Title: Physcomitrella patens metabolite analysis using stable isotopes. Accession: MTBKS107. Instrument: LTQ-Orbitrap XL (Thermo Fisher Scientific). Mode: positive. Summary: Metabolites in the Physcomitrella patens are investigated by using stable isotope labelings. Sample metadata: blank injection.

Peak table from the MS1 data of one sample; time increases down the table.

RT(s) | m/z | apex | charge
2227 | 341.196 | 1.0e4 | -
2227 | 226.155 | 6.6e3 | -
2227 | 110.522 | 6.2e3 | -
2227 | 188.631 | 5.1e3 | -
2227 | 188.632 | 4.7e3 | -
2227 | 188.627 | 4.6e3 | -
2227 | 188.625 | 4.6e3 | -
2227 | 188.629 | 4.6e3 | -
2227 | 188.632 | 4.5e3 | -
2227 | 188.628 | 4.2e3 | -
2227 | 188.620 | 4.0e3 | -
2227 | 225.149 | 3.9e3 | -
2227 | 188.645 | 3.8e3 | -
2227 | 169.122 | 3.6e3 | -
2227 | 371.225 | 3.6e3 | -
2227 | 408.278 | 3.6e3 | -
2227 | 298.246 | 3.6e3 | -
2227 | 342.300 | 3.6e3 | -
2227 | 556.173 | 3.0e3 | -
2229 | 294.254 | 1.3e4 | -
2229 | 426.289 | 4.7e3 | -
2229 | 188.637 | 4.5e3 | -
2229 | 188.639 | 4.1e3 | -
2229 | 188.613 | 3.5e3 | -
2231 | 249.216 | 1.3e4 | -
2231 | 231.195 | 6.3e3 | -
2231 | 175.133 | 5.7e3 | -
2231 | 117.091 | 5.6e3 | -
2231 | 157.122 | 3.5e3 | -
2234 | 287.162 | 1.4e4 | -
2234 | 336.274 | 1.4e4 | -
2234 | 115.112 | 1.3e4 | -
2234 | 294.257 | 1.3e4 | -
2234 | 294.258 | 1.2e4 | -
2234 | 350.290 | 9.2e3 | -
2234 | 172.580 | 8.6e3 | -
2234 | 294.249 | 6.4e3 | -
2234 | 223.169 | 3.9e3 | -
2234 | 188.616 | 3.7e3 | -
2236 | 349.131 | 6.0e3 | -
